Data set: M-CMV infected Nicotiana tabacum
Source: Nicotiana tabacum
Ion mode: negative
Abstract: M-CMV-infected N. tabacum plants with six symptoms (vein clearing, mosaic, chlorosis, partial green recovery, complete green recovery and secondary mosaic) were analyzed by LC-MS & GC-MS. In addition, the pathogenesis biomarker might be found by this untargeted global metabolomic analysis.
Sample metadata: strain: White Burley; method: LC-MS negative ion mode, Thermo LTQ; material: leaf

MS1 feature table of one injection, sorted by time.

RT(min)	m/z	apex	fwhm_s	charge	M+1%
5.06	432.2	9.6e2	6	-	-
5.06	434.3	8.5e2	5	-	-
5.06	630.5	8.2e2	4	-	-
5.06	546.3	7.6e2	4	-	-
5.06	662.9	7.4e2	4	-	-
5.06	992.7	6.7e2	4	-	-
5.06	907.2	5.2e2	6	-	-
5.06	306.5	5.0e2	6	-	-
5.06	816.7	4.8e2	3	-	-
5.07	523.3	3.0e3	2	-	-
5.07	409.1	1.7e3	3	-	-
5.07	247.2	1.2e3	3	-	-
5.07	419.2	8.9e2	6	-	-
5.07	376.5	7.8e2	5	-	-
5.07	814.7	7.1e2	11	-	-
5.07	374.1	5.4e2	10	-	-
5.07	718.7	4.8e2	3	-	-
5.08	257.2	2.2e3	7	-	-
5.08	344.7	2.0e3	7	-	-
5.08	387.2	1.2e3	5	-	-
5.08	806.5	7.0e2	3	-	-
5.08	833.3	6.4e2	6	-	-
5.08	360.5	4.9e2	5	-	-
5.08	483.1	4.1e3	1	-	-
5.08	396.2	3.0e3	1	-	-
5.08	144.2	2.8e3	12	-	-
5.08	697.0	2.2e3	3	1	39
5.08	459.1	1.7e3	2	-	-
5.08	397.2	1.7e3	3	-	-
5.08	531.0	1.2e3	2	-	-
5.08	484.5	1.1e3	11	-	-
5.08	461.4	1.1e3	8	-	-
5.08	469.4	1.1e3	11	1	50
5.08	653.7	6.5e2	3	-	-
5.08	705.5	5.4e2	8	-	-
5.09	335.2	2.1e3	3	-	-
5.09	593.2	1.9e3	2	-	-
5.09	398.2	1.4e3	2	-	-
5.09	408.3	1.0e3	5	-	-
5.09	340.4	9.3e2	12	-	-
5.09	835.5	8.3e2	5	-	-
5.09	647.6	7.8e2	6	-	-
5.09	553.3	6.9e2	11	-	-
5.09	517.4	5.8e2	3	-	-
5.09	454.3	5.7e2	9	-	-
5.09	406.5	5.6e2	8	-	-
5.09	779.3	5.5e2	6	-	-
5.09	769.6	5.3e2	7	-	-
5.09	453.3	5.1e2	6	-	-
5.09	407.4	5.0e2	4	-	-
5.10	917.6	4.1e3	2	-	-
5.10	791.6	2.4e3	3	1	66
5.10	286.4	1.3e3	3	-	-
5.10	463.3	1.2e3	7	-	-
5.10	440.5	1.0e3	15	-	-
5.10	502.5	9.3e2	5	-	-
5.10	803.4	8.2e2	15	-	-
5.10	379.2	7.7e2	16	-	-
5.10	500.5	6.9e2	7	-	-
5.10	736.9	6.3e2	6	-	-
5.10	711.3	5.9e2	3	-	-
5.10	752.5	5.4e2	11	-	-
5.10	525.3	5.4e2	2	-	-
5.10	479.2	5.2e2	6	-	-
5.11	579.2	2.7e3	3	1	44
5.11	645.6	1.9e3	2	-	-
5.11	417.2	1.6e3	3	-	-
5.11	120.2	1.3e3	19	-	-
5.11	86.2	1.2e3	14	-	-
5.11	501.3	1.1e3	3	-	-
5.11	709.6	8.3e2	6	-	-
5.11	274.2	7.5e2	6	-	-
5.11	610.8	6.8e2	6	-	-
5.11	350.6	6.6e2	2	-	-
5.11	591.1	6.5e2	7	-	-
5.11	614.3	6.0e2	5	-	-
5.11	781.3	5.2e2	3	-	-
5.11	422.6	5.2e2	6	-	-
5.12	322.2	3.4e3	2	-	-
5.12	327.3	2.0e3	17	-	-
5.12	667.5	1.0e3	4	-	-
5.12	521.3	8.7e2	6	-	-
5.12	681.5	8.4e2	8	-	-
5.12	631.5	7.0e2	9	-	-
5.12	275.2	5.7e2	6	-	-
5.12	206.3	2.1e3	2	-	-
5.12	583.5	1.5e3	2	-	-
5.12	415.2	1.3e3	3	-	-
5.12	957.3	1.0e3	6	1	58
5.12	378.3	9.9e2	7	-	-
5.12	471.4	7.3e2	3	-	-
5.12	585.4	6.0e2	2	-	-
5.12	196.2	5.2e2	9	-	-
5.13	497.2	1.8e3	3	-	-
5.13	876.4	4.7e2	5	-	-
5.14	619.1	2.6e3	2	-	-
5.14	655.4	1.1e3	2	-	-
5.14	326.4	9.2e2	12	-	-
5.14	457.0	8.8e2	5	-	-
5.14	391.1	8.0e2	11	-	-
5.14	721.3	7.7e2	4	-	-
5.14	210.2	6.7e2	5	-	-
5.14	514.4	5.9e2	10	-	-
5.14	192.2	5.1e2	3	-	-
5.15	288.2	4.2e3	1	1	20
5.15	621.0	3.3e3	2	1	32
5.15	342.4	1.9e3	2	-	-
5.15	622.6	1.5e3	3	-	-
5.15	306.3	1.1e3	3	-	-
5.15	370.6	1.1e3	5	-	-
5.15	938.6	8.3e2	5	-	-
5.15	795.4	6.8e2	8	-	-
5.15	142.2	6.3e2	12	-	-
5.15	716.7	6.2e2	4	-	-
5.15	767.5	6.1e2	3	-	-
5.15	246.2	5.9e2	3	-	-
5.15	803.7	5.6e2	2	-	-
5.15	531.4	5.2e2	4	-	-
5.15	238.3	4.8e2	6	-	-
5.16	249.3	4.3e3	2	-	-
5.16	282.4	1.0e3	14	-	-
5.16	643.3	9.6e2	3	-	-
5.16	498.4	8.8e2	8	-	-
5.16	478.6	8.5e2	3	-	-
5.16	653.0	7.7e2	3	-	-
5.16	354.4	7.4e2	4	-	-
5.16	612.9	6.7e2	8	-	-
5.16	356.5	1.7e3	7	-	-
5.16	443.3	1.6e3	3	-	-
5.16	245.1	6.7e2	8	-	-
5.16	823.6	6.4e2	5	-	-
5.16	208.2	4.7e2	4	-	-
5.17	483.4	1.1e3	8	-	-
5.17	363.3	1.1e3	11	-	-
5.17	613.4	8.7e2	5	-	-
5.17	615.1	8.3e2	4	-	-
5.17	507.3	7.0e2	5	-	-
5.17	863.2	6.7e2	3	-	-
5.17	247.2	5.7e2	5	-	-
5.18	276.3	1.4e3	2	-	-
5.18	902.5	5.0e2	6	-	-
5.19	264.4	4.4e3	3	-	-
5.19	773.5	1.8e3	3	-	-
5.19	819.0	1.6e3	3	-	-
5.19	337.5	1.5e3	6	-	-
5.19	629.4	1.4e3	8	1	44
5.19	857.4	7.3e2	2	-	-
5.19	724.6	6.4e2	3	-	-
5.20	317.4	4.2e3	2	-	-
5.20	356.8	2.3e3	6	-	-
5.20	846.7	1.2e3	7	-	-
5.20	648.8	6.2e2	4	-	-
5.20	743.4	6.1e2	18	-	-
5.20	511.4	5.4e2	2	-	-
5.21	343.4	3.6e3	3	-	-
5.21	921.5	3.1e3	2	-	-
5.21	412.4	2.6e3	2	-	-
5.21	290.3	2.4e3	3	-	-
5.21	512.8	1.7e3	2	-	-
5.21	460.6	1.6e3	3	-	-
5.21	467.4	1.6e3	4	-	-
5.21	357.5	1.4e3	7	-	-
5.21	474.5	1.3e3	3	-	-
5.21	393.2	1.2e3	7	-	-
5.21	744.8	1.0e3	3	-	-
5.21	441.4	8.3e2	12	-	-
5.21	550.6	8.1e2	3	-	-
5.21	454.5	8.0e2	6	-	-
5.21	487.4	7.8e2	6	-	-
5.21	549.3	7.3e2	10	-	-
5.21	752.4	6.8e2	4	-	-
5.21	708.6	6.7e2	4	-	-
5.21	696.3	6.3e2	6	-	-
5.21	678.7	6.3e2	5	-	-
5.21	395.4	3.3e3	2	-	-
5.21	394.8	2.0e3	3	-	-
5.21	402.2	1.4e3	4	-	-
5.21	416.4	1.3e3	14	-	-
5.21	581.4	1.2e3	2	-	-
5.21	371.5	1.2e3	3	-	-
5.21	453.4	1.2e3	3	-	-
5.21	489.4	1.2e3	3	-	-
5.21	671.4	1.2e3	5	-	-
5.21	468.6	1.2e3	1	-	-
5.21	797.6	9.5e2	11	-	-
5.21	696.7	9.3e2	5	-	-
5.21	773.0	8.5e2	6	-	-
5.21	509.3	8.5e2	6	-	-
5.21	480.4	8.3e2	9	-	-
5.21	811.5	7.4e2	3	-	-
5.21	490.5	7.4e2	3	-	-
5.21	778.7	7.1e2	4	-	-
5.21	729.5	6.9e2	4	-	-
5.21	462.5	6.4e2	3	-	-
5.21	673.4	5.3e2	3	-	-
5.22	341.3	4.0e3	2	-	-
5.22	649.1	3.6e3	3	1	31
5.22	451.4	1.8e3	3	-	-
5.22	683.5	1.7e3	7	-	-
5.22	455.5	1.1e3	11	-	-
